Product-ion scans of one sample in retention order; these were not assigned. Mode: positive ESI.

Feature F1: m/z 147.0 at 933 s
| m/z | rel. int. |
|---|---|
| 122.0 | 100 |
| 124.0 | 77 |
| 104.0 | 72 |
| 132.0 | 56 |
| 134.0 | 36 |
| 106.0 | 27 |
| 133.0 | 11 |
| 123.0 | 11 |
| 114.0 | 9 |
| 76.1 | 7 |

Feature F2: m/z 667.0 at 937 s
| m/z | rel. int. |
|---|---|
| 622.0 | 100 |
| 623.0 | 14 |
| 415.0 | 8 |
| 403.9 | 7 |
| 279.2 | 6 |
| 171.2 | 6 |
| 311.0 | 6 |
| 383.7 | 6 |
| 540.0 | 5 |
| 147.1 | 5 |

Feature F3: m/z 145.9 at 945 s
| m/z | rel. int. |
|---|---|
| 122.0 | 100 |
| 104.0 | 84 |
| 132.0 | 77 |
| 124.0 | 57 |
| 134.0 | 40 |
| 106.0 | 38 |
| 105.0 | 11 |
| 123.0 | 8 |
| 124.1 | 7 |
| 93.5 | 7 |

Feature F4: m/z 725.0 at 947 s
| m/z | rel. int. |
|---|---|
| 702.0 | 100 |
| 704.0 | 37 |
| 582.0 | 25 |
| 705.0 | 23 |
| 575.9 | 22 |
| 133.1 | 21 |
| 703.0 | 21 |
| 602.0 | 20 |
| 684.0 | 18 |
| 685.9 | 17 |

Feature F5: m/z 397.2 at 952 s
| m/z | rel. int. |
|---|---|
| 116.0 | 100 |
| 332.0 | 27 |
| 278.0 | 22 |
| 243.9 | 22 |
| 134.0 | 21 |
| 290.0 | 21 |
| 335.2 | 21 |
| 142.0 | 20 |
| 247.9 | 19 |
| 346.5 | 17 |

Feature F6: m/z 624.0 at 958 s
| m/z | rel. int. |
|---|---|
| 622.0 | 100 |
| 540.0 | 11 |
| 478.0 | 5 |
| 558.0 | 5 |

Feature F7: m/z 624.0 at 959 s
| m/z | rel. int. |
|---|---|
| 622.0 | 100 |
| 540.0 | 11 |

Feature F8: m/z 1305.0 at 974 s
| m/z | rel. int. |
|---|---|
| 702.0 | 100 |
| 704.0 | 38 |
| 703.0 | 29 |
| 712.0 | 17 |
| 684.0 | 13 |
| 1305.0 | 11 |
| 715.0 | 10 |
| 1013.0 | 9 |
| 713.0 | 9 |
| 623.0 | 8 |

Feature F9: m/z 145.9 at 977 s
| m/z | rel. int. |
|---|---|
| 104.0 | 100 |
| 122.0 | 95 |
| 124.0 | 68 |
| 134.0 | 66 |
| 132.0 | 55 |
| 106.0 | 39 |
| 86.5 | 16 |
| 99.7 | 16 |
| 142.0 | 15 |
| 105.0 | 13 |

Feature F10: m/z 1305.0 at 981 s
| m/z | rel. int. |
|---|---|
| 702.0 | 100 |
| 704.0 | 54 |
| 703.0 | 27 |
| 1305.0 | 26 |
| 684.0 | 22 |
| 712.0 | 17 |
| 622.0 | 13 |
| 686.0 | 11 |
| 705.0 | 10 |
| 726.6 | 8 |

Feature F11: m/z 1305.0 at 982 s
| m/z | rel. int. |
|---|---|
| 702.0 | 100 |
| 704.0 | 49 |
| 703.0 | 17 |
| 683.9 | 17 |
| 714.0 | 11 |
| 712.0 | 11 |
| 685.9 | 11 |
| 622.0 | 9 |
| 1305.0 | 8 |
| 684.9 | 7 |

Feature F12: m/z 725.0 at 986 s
| m/z | rel. int. |
|---|---|
| 702.0 | 100 |
| 704.0 | 45 |
| 712.0 | 25 |
| 703.0 | 19 |
| 684.0 | 18 |
| 582.0 | 17 |
| 714.0 | 15 |
| 622.0 | 14 |
| 541.4 | 12 |
| 664.0 | 12 |

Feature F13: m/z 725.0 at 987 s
| m/z | rel. int. |
|---|---|
| 702.0 | 100 |
| 704.0 | 47 |
| 683.9 | 24 |
| 703.0 | 18 |
| 681.9 | 14 |
| 112.5 | 12 |
| 712.0 | 12 |
| 595.1 | 10 |
| 403.7 | 10 |
| 561.0 | 9 |

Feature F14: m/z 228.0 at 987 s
| m/z | rel. int. |
|---|---|
| 145.9 | 100 |
| 100.9 | 40 |
| 98.0 | 40 |
| 118.9 | 35 |
| 163.9 | 30 |
| 117.9 | 25 |
| 128.9 | 21 |
| 97.0 | 18 |
| 98.0 | 18 |
| 135.9 | 18 |

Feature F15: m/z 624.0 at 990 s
| m/z | rel. int. |
|---|---|
| 622.0 | 100 |
| 540.0 | 13 |
| 478.0 | 4 |
| 558.0 | 4 |

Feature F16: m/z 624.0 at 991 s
| m/z | rel. int. |
|---|---|
| 622.0 | 100 |
| 540.0 | 11 |
| 478.0 | 5 |

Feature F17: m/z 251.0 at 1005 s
| m/z | rel. int. |
|---|---|
| 116.0 | 100 |
| 115.0 | 19 |
| 134.0 | 19 |
| 169.9 | 15 |
| 118.0 | 15 |
| 133.0 | 12 |
| 115.5 | 10 |
| 168.9 | 10 |
| 114.0 | 10 |
| 75.2 | 10 |

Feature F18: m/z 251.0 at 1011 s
| m/z | rel. int. |
|---|---|
| 116.0 | 100 |
| 134.0 | 27 |
| 184.9 | 17 |
| 185.9 | 15 |
| 117.0 | 15 |
| 167.9 | 15 |
| 208.9 | 14 |
| 115.0 | 14 |
| 203.0 | 12 |
| 134.5 | 11 |

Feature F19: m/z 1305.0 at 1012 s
| m/z | rel. int. |
|---|---|
| 702.0 | 100 |
| 704.0 | 32 |
| 1305.0 | 18 |
| 684.0 | 15 |
| 703.0 | 15 |
| 712.0 | 13 |
| 686.0 | 9 |
| 714.0 | 8 |
| 705.0 | 7 |
| 684.9 | 5 |

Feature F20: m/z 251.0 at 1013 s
| m/z | rel. int. |
|---|---|
| 116.0 | 100 |
| 167.9 | 31 |
| 134.0 | 28 |
| 149.9 | 20 |
| 185.9 | 14 |
| 176.9 | 12 |
| 231.9 | 11 |
| 52.9 | 11 |
| 117.0 | 11 |
| 133.0 | 11 |

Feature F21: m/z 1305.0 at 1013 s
| m/z | rel. int. |
|---|---|
| 702.0 | 100 |
| 704.0 | 61 |
| 712.0 | 19 |
| 703.0 | 16 |
| 683.9 | 14 |
| 705.0 | 12 |
| 1305.0 | 11 |
| 713.0 | 6 |
| 714.0 | 5 |
| 602.0 | 4 |

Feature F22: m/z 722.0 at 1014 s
| m/z | rel. int. |
|---|---|
| 702.0 | 100 |
| 658.0 | 16 |
| 582.0 | 16 |
| 662.1 | 16 |
| 509.2 | 15 |
| 622.0 | 14 |
| 682.0 | 13 |
| 510.3 | 12 |
| 712.0 | 11 |
| 528.6 | 11 |

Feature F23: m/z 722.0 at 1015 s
| m/z | rel. int. |
|---|---|
| 702.0 | 100 |
| 712.0 | 26 |
| 684.0 | 14 |
| 622.1 | 14 |
| 681.9 | 11 |
| 622.0 | 11 |
| 602.0 | 11 |
| 97.7 | 10 |
| 623.1 | 10 |
| 151.0 | 10 |

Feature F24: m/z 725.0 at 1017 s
| m/z | rel. int. |
|---|---|
| 702.0 | 100 |
| 704.0 | 71 |
| 703.0 | 32 |
| 683.9 | 31 |
| 582.0 | 29 |
| 712.0 | 22 |
| 637.9 | 18 |
| 686.0 | 15 |
| 681.9 | 14 |
| 662.0 | 13 |

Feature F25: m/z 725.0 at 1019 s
| m/z | rel. int. |
|---|---|
| 702.0 | 100 |
| 704.0 | 52 |
| 681.9 | 21 |
| 703.0 | 17 |
| 582.0 | 17 |
| 683.9 | 16 |
| 685.9 | 14 |
| 712.0 | 14 |
| 704.9 | 12 |
| 663.9 | 10 |

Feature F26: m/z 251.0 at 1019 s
| m/z | rel. int. |
|---|---|
| 116.0 | 100 |
| 185.9 | 16 |
| 200.5 | 11 |
| 203.9 | 11 |
| 117.0 | 11 |
| 114.0 | 11 |
| 134.0 | 8 |
| 98.1 | 8 |
| 211.4 | 7 |
| 208.9 | 7 |

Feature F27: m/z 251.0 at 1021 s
| m/z | rel. int. |
|---|---|
| 116.0 | 100 |
| 134.0 | 34 |
| 100.0 | 16 |
| 167.9 | 15 |
| 132.0 | 12 |
| 114.0 | 12 |
| 185.9 | 12 |
| 115.0 | 12 |
| 116.0 | 8 |
| 172.0 | 8 |

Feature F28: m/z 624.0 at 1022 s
| m/z | rel. int. |
|---|---|
| 622.0 | 100 |
| 540.0 | 11 |
| 478.0 | 6 |

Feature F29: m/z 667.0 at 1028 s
| m/z | rel. int. |
|---|---|
| 622.0 | 100 |
| 623.0 | 12 |
| 540.0 | 12 |
| 622.1 | 8 |
| 603.0 | 6 |
| 558.0 | 5 |
| 478.0 | 5 |
| 332.4 | 5 |
| 557.4 | 4 |
| 193.0 | 4 |

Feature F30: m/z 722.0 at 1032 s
| m/z | rel. int. |
|---|---|
| 702.0 | 100 |
| 437.3 | 18 |
| 703.0 | 17 |
| 712.0 | 16 |
| 592.5 | 15 |
| 381.1 | 14 |
| 311.9 | 14 |
| 683.9 | 14 |
| 433.1 | 13 |
| 602.0 | 13 |

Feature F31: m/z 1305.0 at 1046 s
| m/z | rel. int. |
|---|---|
| 702.0 | 100 |
| 704.0 | 73 |
| 703.0 | 34 |
| 712.0 | 24 |
| 683.9 | 24 |
| 1305.0 | 17 |
| 705.0 | 16 |
| 714.0 | 13 |
| 685.9 | 12 |
| 682.0 | 12 |

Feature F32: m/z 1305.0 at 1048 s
| m/z | rel. int. |
|---|---|
| 702.0 | 100 |
| 704.0 | 49 |
| 703.0 | 28 |
| 712.0 | 24 |
| 683.9 | 17 |
| 1305.0 | 12 |
| 713.9 | 10 |
| 686.0 | 7 |
| 622.0 | 5 |
| 761.5 | 5 |

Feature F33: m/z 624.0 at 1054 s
| m/z | rel. int. |
|---|---|
| 622.0 | 100 |
| 540.0 | 11 |
| 478.0 | 5 |
| 558.0 | 4 |

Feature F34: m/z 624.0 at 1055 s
| m/z | rel. int. |
|---|---|
| 622.0 | 100 |
| 540.0 | 11 |
| 478.0 | 4 |

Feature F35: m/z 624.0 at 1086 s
| m/z | rel. int. |
|---|---|
| 622.0 | 100 |
| 540.0 | 14 |
| 478.0 | 6 |
| 558.0 | 5 |

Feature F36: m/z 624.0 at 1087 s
| m/z | rel. int. |
|---|---|
| 622.0 | 100 |
| 540.0 | 12 |
| 478.0 | 6 |

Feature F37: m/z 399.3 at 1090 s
| m/z | rel. int. |
|---|---|
| 116.0 | 100 |
| 118.0 | 57 |
| 399.3 | 57 |
| 126.0 | 29 |
| 187.0 | 28 |
| 332.0 | 27 |
| 271.9 | 27 |
| 150.0 | 26 |
| 177.0 | 26 |
| 175.0 | 24 |

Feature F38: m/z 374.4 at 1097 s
| m/z | rel. int. |
|---|---|
| 374.4 | 100 |
| 312.3 | 97 |
| 268.3 | 78 |
| 313.3 | 33 |
| 356.4 | 15 |
| 313.9 | 14 |
| 372.2 | 13 |
| 306.9 | 13 |
| 284.3 | 13 |
| 146.1 | 12 |

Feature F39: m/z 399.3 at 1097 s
| m/z | rel. int. |
|---|---|
| 399.3 | 100 |
| 116.0 | 57 |
| 99.0 | 27 |
| 172.1 | 24 |
| 284.3 | 23 |
| 396.0 | 21 |
| 160.0 | 21 |
| 118.0 | 20 |
| 122.0 | 20 |
| 271.9 | 19 |

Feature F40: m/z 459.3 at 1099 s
| m/z | rel. int. |
|---|---|
| 459.3 | 100 |
| 456.3 | 61 |
| 312.3 | 23 |
| 457.3 | 14 |
| 280.9 | 12 |
| 372.8 | 12 |
| 212.0 | 12 |
| 390.8 | 11 |
| 133.6 | 11 |
| 161.1 | 10 |

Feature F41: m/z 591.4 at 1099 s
| m/z | rel. int. |
|---|---|
| 591.4 | 100 |
| 589.4 | 29 |
| 144.6 | 11 |
| 261.2 | 10 |
| 105.4 | 10 |
| 124.1 | 9 |
| 219.9 | 9 |
| 217.9 | 9 |
| 312.2 | 9 |
| 301.9 | 9 |

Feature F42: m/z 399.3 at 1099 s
| m/z | rel. int. |
|---|---|
| 399.3 | 100 |
| 338.3 | 28 |
| 117.0 | 26 |
| 271.9 | 22 |
| 116.0 | 22 |
| 328.0 | 22 |
| 137.0 | 20 |
| 285.3 | 19 |
| 352.0 | 19 |
| 134.0 | 19 |

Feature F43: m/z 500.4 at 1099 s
| m/z | rel. int. |
|---|---|
| 500.4 | 100 |
| 177.1 | 14 |
| 304.4 | 13 |
| 498.3 | 11 |
| 368.7 | 11 |
| 162.0 | 11 |
| 361.3 | 10 |
| 140.0 | 10 |
| 332.9 | 10 |
| 240.2 | 10 |

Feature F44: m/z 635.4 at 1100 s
| m/z | rel. int. |
|---|---|
| 635.4 | 100 |
| 633.5 | 22 |
| 133.1 | 11 |
| 251.2 | 11 |
| 257.2 | 11 |
| 182.1 | 9 |
| 283.2 | 8 |
| 60.2 | 8 |
| 410.6 | 8 |
| 143.1 | 8 |

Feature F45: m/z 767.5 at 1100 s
| m/z | rel. int. |
|---|---|
| 767.5 | 100 |
| 765.5 | 18 |
| 765.0 | 14 |
| 764.5 | 11 |
| 723.9 | 9 |
| 172.1 | 8 |
| 227.1 | 8 |
| 622.0 | 8 |
| 166.1 | 8 |
| 177.1 | 8 |

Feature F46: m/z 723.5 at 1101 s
| m/z | rel. int. |
|---|---|
| 723.5 | 100 |
| 720.5 | 11 |
| 721.5 | 10 |
| 721.0 | 8 |
| 84.5 | 5 |
| 678.1 | 5 |
| 237.6 | 5 |
| 197.8 | 4 |
| 721.9 | 4 |
| 231.1 | 4 |

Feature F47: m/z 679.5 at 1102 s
| m/z | rel. int. |
|---|---|
| 679.5 | 100 |
| 676.5 | 11 |
| 133.1 | 10 |
| 677.5 | 7 |
| 141.2 | 6 |
| 677.0 | 6 |
| 666.4 | 5 |
| 159.0 | 5 |
| 151.0 | 5 |
| 193.1 | 5 |

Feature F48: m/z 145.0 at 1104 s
| m/z | rel. int. |
|---|---|
| 104.0 | 100 |
| 132.0 | 86 |
| 122.0 | 82 |
| 124.0 | 62 |
| 106.0 | 57 |
| 134.0 | 27 |
| 117.0 | 8 |
| 105.0 | 7 |
| 93.4 | 7 |
| 133.0 | 6 |

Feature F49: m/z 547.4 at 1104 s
| m/z | rel. int. |
|---|---|
| 547.4 | 100 |
| 545.4 | 12 |
| 268.3 | 6 |
| 545.5 | 5 |
| 173.1 | 5 |
| 503.7 | 5 |
| 482.3 | 5 |
| 159.0 | 4 |
| 467.9 | 4 |
| 269.2 | 4 |

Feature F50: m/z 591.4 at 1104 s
| m/z | rel. int. |
|---|---|
| 591.4 | 100 |
| 589.4 | 68 |
| 177.1 | 26 |
| 133.1 | 23 |
| 589.9 | 22 |
| 535.3 | 21 |
| 366.3 | 21 |
| 100.2 | 20 |
| 239.6 | 19 |
| 219.0 | 19 |

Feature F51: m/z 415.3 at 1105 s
| m/z | rel. int. |
|---|---|
| 415.3 | 100 |
| 413.3 | 26 |
| 268.3 | 9 |
| 228.1 | 8 |
| 157.7 | 5 |
| 270.9 | 5 |
| 209.5 | 4 |
| 200.0 | 4 |
| 118.0 | 4 |
| 308.9 | 4 |

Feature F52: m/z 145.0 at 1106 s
| m/z | rel. int. |
|---|---|
| 122.0 | 100 |
| 132.0 | 86 |
| 104.0 | 82 |
| 124.0 | 46 |
| 134.0 | 45 |
| 106.0 | 36 |
| 123.0 | 11 |
| 105.0 | 7 |
| 123.0 | 6 |
| 119.0 | 6 |

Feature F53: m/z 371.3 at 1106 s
| m/z | rel. int. |
|---|---|
| 371.3 | 100 |
| 369.3 | 23 |
| 268.3 | 14 |
| 324.3 | 10 |
| 184.1 | 10 |
| 111.1 | 6 |
| 200.0 | 6 |
| 145.0 | 6 |
| 254.1 | 6 |
| 185.9 | 6 |

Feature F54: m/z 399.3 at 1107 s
| m/z | rel. int. |
|---|---|
| 399.3 | 100 |
| 116.0 | 15 |
| 118.0 | 11 |
| 117.0 | 9 |
| 340.4 | 9 |
| 296.3 | 9 |
| 187.0 | 6 |
| 178.0 | 6 |
| 132.0 | 6 |
| 99.0 | 6 |

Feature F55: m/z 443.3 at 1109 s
| m/z | rel. int. |
|---|---|
| 443.3 | 100 |
| 440.3 | 10 |
| 441.3 | 10 |
| 277.1 | 5 |
| 261.1 | 3 |
| 296.3 | 3 |
| 301.4 | 2 |
| 249.0 | 2 |
| 257.1 | 2 |
| 299.1 | 2 |

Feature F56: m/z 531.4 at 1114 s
| m/z | rel. int. |
|---|---|
| 531.4 | 100 |
| 529.4 | 4 |
| 528.3 | 3 |
| 528.8 | 2 |
| 151.1 | 2 |
| 531.5 | 2 |
| 529.3 | 2 |
| 531.2 | 1 |
| 133.1 | 1 |
| 317.3 | 1 |

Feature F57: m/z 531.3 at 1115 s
| m/z | rel. int. |
|---|---|
| 531.3 | 100 |
| 528.8 | 21 |
| 528.3 | 17 |
| 529.4 | 16 |
| 529.3 | 7 |
| 531.4 | 4 |
| 494.2 | 4 |
| 379.2 | 3 |
| 263.1 | 3 |
| 528.4 | 3 |

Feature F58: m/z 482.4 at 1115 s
| m/z | rel. int. |
|---|---|
| 482.3 | 100 |
| 177.1 | 87 |
| 283.2 | 58 |
| 479.3 | 51 |
| 210.9 | 40 |
| 182.0 | 31 |
| 272.1 | 29 |
| 207.0 | 28 |
| 411.1 | 28 |
| 228.0 | 28 |

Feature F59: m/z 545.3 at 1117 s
| m/z | rel. int. |
|---|---|
| 545.3 | 100 |
| 543.4 | 5 |
| 398.3 | 2 |
| 206.0 | 2 |
| 543.3 | 2 |
| 115.1 | 2 |
| 480.3 | 1 |
| 545.5 | 1 |
| 175.1 | 1 |
| 166.1 | 1 |

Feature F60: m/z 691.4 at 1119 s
| m/z | rel. int. |
|---|---|
| 691.4 | 100 |
| 689.5 | 14 |
| 173.1 | 6 |
| 166.1 | 6 |
| 213.1 | 5 |
| 279.2 | 5 |
| 689.7 | 5 |
| 133.1 | 5 |
| 115.1 | 5 |
| 147.1 | 5 |

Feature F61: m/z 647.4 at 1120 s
| m/z | rel. int. |
|---|---|
| 647.4 | 100 |
| 645.4 | 18 |
| 133.1 | 10 |
| 175.1 | 8 |
| 173.1 | 6 |
| 331.2 | 6 |
| 117.1 | 5 |
| 645.7 | 5 |
| 177.1 | 5 |
| 644.1 | 5 |

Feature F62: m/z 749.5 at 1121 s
| m/z | rel. int. |
|---|---|
| 749.5 | 100 |
| 747.5 | 5 |
| 746.4 | 3 |
| 749.6 | 3 |
| 177.1 | 3 |
| 117.1 | 3 |
| 133.1 | 3 |
| 746.8 | 3 |
| 146.1 | 2 |
| 747.5 | 2 |

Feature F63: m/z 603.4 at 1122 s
| m/z | rel. int. |
|---|---|
| 603.4 | 100 |
| 601.4 | 8 |
| 603.5 | 6 |
| 157.1 | 5 |
| 177.1 | 5 |
| 601.7 | 5 |
| 601.7 | 5 |
| 178.1 | 4 |
| 117.1 | 4 |
| 147.1 | 4 |

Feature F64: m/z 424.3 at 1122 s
| m/z | rel. int. |
|---|---|
| 424.3 | 100 |
| 336.2 | 55 |
| 53.9 | 24 |
| 185.0 | 24 |
| 157.0 | 24 |
| 175.0 | 20 |
| 337.2 | 20 |
| 358.2 | 20 |
| 53.7 | 18 |
| 152.7 | 17 |

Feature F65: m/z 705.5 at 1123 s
| m/z | rel. int. |
|---|---|
| 705.5 | 100 |
| 133.1 | 5 |
| 199.2 | 4 |
| 703.5 | 4 |
| 703.4 | 4 |
| 199.1 | 3 |
| 161.1 | 3 |
| 446.3 | 3 |
| 227.2 | 3 |
| 177.1 | 3 |

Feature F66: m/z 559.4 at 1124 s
| m/z | rel. int. |
|---|---|
| 559.4 | 100 |
| 557.4 | 8 |
| 316.2 | 6 |
| 371.2 | 4 |
| 251.0 | 3 |
| 359.2 | 3 |
| 166.1 | 3 |
| 247.0 | 3 |
| 109.1 | 3 |
| 447.3 | 3 |

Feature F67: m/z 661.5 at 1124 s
| m/z | rel. int. |
|---|---|
| 661.5 | 100 |
| 659.4 | 3 |
| 659.7 | 2 |
| 177.1 | 2 |
| 658.4 | 2 |
| 133.1 | 2 |
| 659.5 | 2 |
| 141.2 | 2 |
| 658.8 | 1 |
| 221.1 | 1 |

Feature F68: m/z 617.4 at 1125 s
| m/z | rel. int. |
|---|---|
| 617.4 | 100 |
| 615.4 | 2 |
| 540.0 | 2 |
| 478.0 | 2 |
| 615.9 | 1 |
| 117.1 | 1 |
| 456.0 | 1 |
| 431.2 | 1 |
| 133.1 | 1 |
| 558.0 | 1 |

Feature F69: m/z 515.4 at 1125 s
| m/z | rel. int. |
|---|---|
| 515.4 | 100 |
| 272.1 | 6 |
| 324.3 | 5 |
| 515.5 | 5 |
| 512.4 | 4 |
| 273.1 | 4 |
| 513.4 | 4 |
| 513.5 | 3 |
| 183.1 | 3 |
| 259.1 | 3 |

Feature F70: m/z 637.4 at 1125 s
| m/z | rel. int. |
|---|---|
| 637.4 | 100 |
| 635.4 | 12 |
| 634.4 | 12 |
| 634.9 | 10 |
| 133.1 | 9 |
| 635.7 | 7 |
| 634.7 | 6 |
| 144.1 | 5 |
| 177.1 | 5 |
| 311.3 | 4 |

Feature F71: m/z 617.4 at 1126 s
| m/z | rel. int. |
|---|---|
| 617.4 | 100 |
| 540.0 | 6 |
| 615.4 | 4 |
| 615.9 | 3 |
| 478.0 | 2 |
| 133.1 | 2 |
| 456.0 | 2 |
| 199.1 | 2 |
| 168.1 | 2 |
| 416.0 | 2 |

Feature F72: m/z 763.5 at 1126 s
| m/z | rel. int. |
|---|---|
| 763.5 | 100 |
| 133.1 | 5 |
| 761.6 | 4 |
| 141.2 | 4 |
| 199.1 | 3 |
| 117.1 | 3 |
| 177.1 | 3 |
| 728.0 | 3 |
| 166.1 | 2 |
| 221.2 | 2 |

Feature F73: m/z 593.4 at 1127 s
| m/z | rel. int. |
|---|---|
| 593.4 | 100 |
| 590.9 | 21 |
| 591.4 | 15 |
| 590.4 | 11 |
| 133.1 | 10 |
| 177.1 | 8 |
| 591.7 | 6 |
| 591.5 | 6 |
| 373.2 | 5 |
| 117.1 | 5 |

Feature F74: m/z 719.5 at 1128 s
| m/z | rel. int. |
|---|---|
| 719.5 | 100 |
| 133.1 | 5 |
| 717.1 | 4 |
| 166.1 | 3 |
| 717.4 | 2 |
| 716.8 | 2 |
| 177.1 | 2 |
| 243.2 | 2 |
| 233.2 | 2 |
| 717.5 | 2 |

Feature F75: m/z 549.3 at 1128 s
| m/z | rel. int. |
|---|---|
| 549.3 | 100 |
| 547.4 | 7 |
| 133.1 | 6 |
| 549.4 | 5 |
| 147.1 | 5 |
| 546.9 | 5 |
| 503.4 | 4 |
| 199.2 | 4 |
| 546.4 | 4 |
| 95.1 | 4 |

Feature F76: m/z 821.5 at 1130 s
| m/z | rel. int. |
|---|---|
| 821.6 | 100 |
| 819.6 | 7 |
| 117.1 | 6 |
| 141.2 | 5 |
| 177.1 | 4 |
| 257.2 | 4 |
| 199.2 | 3 |
| 264.2 | 3 |
| 279.2 | 3 |
| 331.2 | 3 |

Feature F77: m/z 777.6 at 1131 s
| m/z | rel. int. |
|---|---|
| 777.6 | 100 |
| 177.1 | 3 |
| 775.5 | 3 |
| 117.1 | 2 |
| 141.2 | 2 |
| 161.1 | 2 |
| 199.1 | 2 |
| 777.7 | 2 |
| 221.2 | 2 |
| 272.2 | 2 |

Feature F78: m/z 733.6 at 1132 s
| m/z | rel. int. |
|---|---|
| 733.6 | 100 |
| 133.1 | 3 |
| 141.2 | 2 |
| 177.1 | 2 |
| 191.1 | 1 |
| 199.2 | 1 |
| 205.2 | 1 |
| 680.5 | 1 |
| 117.1 | 1 |
| 272.2 | 1 |

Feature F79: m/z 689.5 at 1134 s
| m/z | rel. int. |
|---|---|
| 689.5 | 100 |
| 689.5 | 3 |
| 687.5 | 2 |
| 133.1 | 2 |
| 687.8 | 1 |
| 141.2 | 1 |
| 117.1 | 1 |
| 177.1 | 1 |
| 687.1 | 1 |
| 265.2 | 1 |

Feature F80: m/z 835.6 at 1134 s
| m/z | rel. int. |
|---|---|
| 835.6 | 100 |
| 835.2 | 4 |
| 141.2 | 3 |
| 221.1 | 3 |
| 835.9 | 3 |
| 265.2 | 3 |
| 316.2 | 3 |
| 765.5 | 3 |
| 175.1 | 3 |
| 199.2 | 3 |

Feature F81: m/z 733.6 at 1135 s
| m/z | rel. int. |
|---|---|
| 733.5 | 100 |
| 133.1 | 17 |
| 141.2 | 11 |
| 177.1 | 10 |
| 731.5 | 8 |
| 147.1 | 7 |
| 146.1 | 7 |
| 199.2 | 7 |
| 151.1 | 7 |
| 609.3 | 6 |

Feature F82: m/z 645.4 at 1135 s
| m/z | rel. int. |
|---|---|
| 645.4 | 100 |
| 645.3 | 4 |
| 645.7 | 2 |
| 643.7 | 2 |
| 177.1 | 2 |
| 643.3 | 1 |
| 117.1 | 1 |
| 133.1 | 1 |
| 141.1 | 1 |
| 645.6 | 1 |

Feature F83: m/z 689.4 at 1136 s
| m/z | rel. int. |
|---|---|
| 689.4 | 100 |
| 687.4 | 18 |
| 687.7 | 13 |
| 117.1 | 9 |
| 177.1 | 8 |
| 686.7 | 7 |
| 144.1 | 6 |
| 199.2 | 6 |
| 151.1 | 6 |
| 373.2 | 6 |

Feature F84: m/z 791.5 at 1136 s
| m/z | rel. int. |
|---|---|
| 791.5 | 100 |
| 133.1 | 5 |
| 177.1 | 4 |
| 787.9 | 3 |
| 141.1 | 3 |
| 788.4 | 3 |
| 144.1 | 3 |
| 117.1 | 3 |
| 375.1 | 3 |
| 791.7 | 2 |

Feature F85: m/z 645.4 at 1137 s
| m/z | rel. int. |
|---|---|
| 645.4 | 100 |
| 133.1 | 7 |
| 643.6 | 4 |
| 643.3 | 4 |
| 117.1 | 4 |
| 601.0 | 4 |
| 124.1 | 3 |
| 102.0 | 3 |
| 177.1 | 3 |
| 317.1 | 3 |

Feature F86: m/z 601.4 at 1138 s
| m/z | rel. int. |
|---|---|
| 601.4 | 100 |
| 601.3 | 6 |
| 133.1 | 1 |
| 102.0 | 1 |
| 599.3 | 1 |
| 598.8 | 1 |
| 124.1 | 1 |
| 117.1 | 1 |
| 563.3 | 1 |
| 599.4 | 1 |

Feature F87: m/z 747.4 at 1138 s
| m/z | rel. int. |
|---|---|
| 747.4 | 100 |
| 744.4 | 6 |
| 743.9 | 4 |
| 177.1 | 4 |
| 745.4 | 4 |
| 141.1 | 3 |
| 744.9 | 2 |
| 745.7 | 2 |
| 117.1 | 2 |
| 199.2 | 2 |

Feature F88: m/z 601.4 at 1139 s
| m/z | rel. int. |
|---|---|
| 601.4 | 100 |
| 601.3 | 6 |
| 141.1 | 3 |
| 133.1 | 3 |
| 599.4 | 2 |
| 177.1 | 2 |
| 124.1 | 2 |
| 221.1 | 2 |
| 168.1 | 2 |
| 158.1 | 2 |

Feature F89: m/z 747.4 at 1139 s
| m/z | rel. int. |
|---|---|
| 747.4 | 100 |
| 133.1 | 14 |
| 745.4 | 12 |
| 744.4 | 12 |
| 199.2 | 11 |
| 141.1 | 11 |
| 117.1 | 10 |
| 177.1 | 10 |
| 144.1 | 9 |
| 745.7 | 9 |

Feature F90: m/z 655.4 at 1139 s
| m/z | rel. int. |
|---|---|
| 655.3 | 100 |
| 133.1 | 9 |
| 655.4 | 7 |
| 653.4 | 7 |
| 177.1 | 5 |
| 373.2 | 5 |
| 117.1 | 5 |
| 144.1 | 4 |
| 103.1 | 3 |
| 207.0 | 3 |

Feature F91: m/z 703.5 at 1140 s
| m/z | rel. int. |
|---|---|
| 703.5 | 100 |
| 700.0 | 9 |
| 700.5 | 7 |
| 701.0 | 4 |
| 703.5 | 4 |
| 133.1 | 3 |
| 177.1 | 3 |
| 703.1 | 3 |
| 141.2 | 3 |
| 701.5 | 3 |

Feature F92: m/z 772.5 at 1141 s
| m/z | rel. int. |
|---|---|
| 772.5 | 100 |
| 117.1 | 9 |
| 770.6 | 9 |
| 133.1 | 8 |
| 706.5 | 7 |
| 308.2 | 7 |
| 257.3 | 7 |
| 177.1 | 6 |
| 770.2 | 6 |
| 185.2 | 5 |

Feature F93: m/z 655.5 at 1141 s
| m/z | rel. int. |
|---|---|
| 655.5 | 100 |
| 177.1 | 9 |
| 653.5 | 8 |
| 133.1 | 6 |
| 655.5 | 6 |
| 653.8 | 5 |
| 329.3 | 5 |
| 655.1 | 5 |
| 166.1 | 4 |
| 144.1 | 4 |

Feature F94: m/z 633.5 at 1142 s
| m/z | rel. int. |
|---|---|
| 633.5 | 100 |
| 631.5 | 9 |
| 177.1 | 5 |
| 133.1 | 5 |
| 630.5 | 4 |
| 630.8 | 4 |
| 117.1 | 3 |
| 633.8 | 3 |
| 205.2 | 2 |
| 279.2 | 2 |

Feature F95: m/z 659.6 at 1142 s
| m/z | rel. int. |
|---|---|
| 659.6 | 100 |
| 656.0 | 12 |
| 656.5 | 8 |
| 657.5 | 6 |
| 657.0 | 4 |
| 659.2 | 4 |
| 177.1 | 4 |
| 221.2 | 3 |
| 133.1 | 3 |
| 141.2 | 2 |

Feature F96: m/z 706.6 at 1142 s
| m/z | rel. int. |
|---|---|
| 706.6 | 100 |
| 703.6 | 35 |
| 704.6 | 22 |
| 703.5 | 12 |
| 706.9 | 10 |
| 703.2 | 7 |
| 141.2 | 6 |
| 175.2 | 5 |
| 177.1 | 5 |
| 683.9 | 5 |

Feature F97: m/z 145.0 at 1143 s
| m/z | rel. int. |
|---|---|
| 122.0 | 100 |
| 132.0 | 98 |
| 104.0 | 90 |
| 124.0 | 62 |
| 134.0 | 43 |
| 106.0 | 38 |
| 123.0 | 12 |
| 105.0 | 6 |
| 133.0 | 4 |

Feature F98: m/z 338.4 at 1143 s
| m/z | rel. int. |
|---|---|
| 135.1 | 100 |
| 149.1 | 60 |
| 303.3 | 56 |
| 109.1 | 55 |
| 121.1 | 53 |
| 338.4 | 48 |
| 97.1 | 46 |
| 114.1 | 44 |
| 139.1 | 41 |
| 321.3 | 36 |

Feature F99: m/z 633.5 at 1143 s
| m/z | rel. int. |
|---|---|
| 633.5 | 100 |
| 631.5 | 7 |
| 630.1 | 5 |
| 117.1 | 5 |
| 146.1 | 5 |
| 177.1 | 4 |
| 133.1 | 4 |
| 630.5 | 3 |
| 185.2 | 3 |
| 633.8 | 3 |

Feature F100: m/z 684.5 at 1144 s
| m/z | rel. int. |
|---|---|
| 684.5 | 100 |
| 684.2 | 17 |
| 682.5 | 10 |
| 684.8 | 6 |
| 133.1 | 6 |
| 177.1 | 5 |
| 682.8 | 5 |
| 400.3 | 3 |
| 682.2 | 3 |
| 199.2 | 3 |

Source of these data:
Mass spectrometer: maXis
Run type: blank
Method: aqueous extract, maXis
Title: Human dataset
